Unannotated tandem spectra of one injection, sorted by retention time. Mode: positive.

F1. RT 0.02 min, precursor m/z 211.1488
INTENSE [above 40% of base peak]: m/z 98.0543 / 115.0557
MODERATE [10-40%]: m/z 93.0516 / 110.0908 / 114.0893 / 121.0215 / 140.0513 / 142.0619 / 155.0971 / 192.1149

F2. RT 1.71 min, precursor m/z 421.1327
INTENSE [above 40% of base peak]: m/z 287.0382 / 305.0564
MODERATE [10-40%]: m/z 108.0426 / 147.0376 / 285.1458 / 319.0496 / 321.1379 / 324.1509 / 328.0711 / 379.1194

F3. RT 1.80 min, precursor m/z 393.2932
INTENSE [above 40% of base peak]: m/z 393.2970
MODERATE [10-40%]: m/z 100.9471 / 127.9792 / 279.1056 / 281.1792 / 283.1366 / 311.1480 / 314.0672 / 338.9411 / 365.1899

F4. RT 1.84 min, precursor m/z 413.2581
INTENSE [above 40% of base peak]: m/z 268.1436 / 278.9644 / 300.1072 / 301.1362 / 380.9050
MODERATE [10-40%]: m/z 273.0117 / 277.2527 / 279.9113 / 295.8793 / 410.3075

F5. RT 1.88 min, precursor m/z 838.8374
INTENSE [above 40% of base peak]: m/z 430.9122
MODERATE [10-40%]: m/z 294.9226 / 341.6866 / 344.1651 / 430.4667 / 453.8501 / 493.0553 / 566.8758 / 567.9297 / 568.8592

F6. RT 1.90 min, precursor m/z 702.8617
INTENSE [above 40% of base peak]: m/z 362.9319 / 430.9081
MODERATE [10-40%]: m/z 294.9356 / 364.9861 / 431.9084 / 432.9368 / 437.9191 / 480.8842 / 492.8897 / 564.8497

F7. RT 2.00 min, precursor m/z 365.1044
INTENSE [above 40% of base peak]: m/z 96.0451 / 108.0394 / 110.0677 / 111.0537 / 118.0796 / 254.0909 / 345.1950 / 363.1623
MODERATE [10-40%]: m/z 114.0149 / 333.0789

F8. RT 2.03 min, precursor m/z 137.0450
INTENSE [above 40% of base peak]: m/z 93.0457 / 94.0545 / 95.0638 / 96.0779 / 110.0558 / 122.0636 / 123.0662
MODERATE [10-40%]: m/z 104.0474 / 124.0757 / 126.0531

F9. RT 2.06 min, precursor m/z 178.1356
INTENSE [above 40% of base peak]: m/z 108.0760 / 109.0761 / 121.0740 / 178.1372
MODERATE [10-40%]: m/z 93.0517 / 106.0638 / 107.0650 / 122.0807 / 133.0714 / 135.0864

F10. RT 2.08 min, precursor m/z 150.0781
INTENSE [above 40% of base peak]: m/z 94.0291 / 105.0694 / 108.0422 / 109.0467 / 110.1086 / 128.0522 / 134.0562

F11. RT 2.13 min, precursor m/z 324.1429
INTENSE [above 40% of base peak]: m/z 324.1385
MODERATE [10-40%]: m/z 103.0499 / 110.0735 / 130.0616 / 307.1234 / 308.1396 / 322.1442
FAINT [below 10%]: m/z 96.0500 / 112.0903 / 137.0493

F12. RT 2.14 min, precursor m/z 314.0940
INTENSE [above 40% of base peak]: m/z 97.0225 / 136.0611 / 314.0948
MODERATE [10-40%]: m/z 107.0528 / 108.0410 / 112.0413 / 119.0383 / 137.0520 / 296.0956 / 312.1049

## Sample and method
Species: Bacteria (unidentified marine isolate)
MS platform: micrOTOF-Q II
Study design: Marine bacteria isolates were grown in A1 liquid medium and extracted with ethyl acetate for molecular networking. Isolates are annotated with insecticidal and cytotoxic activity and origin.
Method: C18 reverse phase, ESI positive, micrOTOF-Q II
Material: bacterial culture extract
Insecticidal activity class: C
Extract: ethyl acetate
Medium: A1 liquid medium
Title: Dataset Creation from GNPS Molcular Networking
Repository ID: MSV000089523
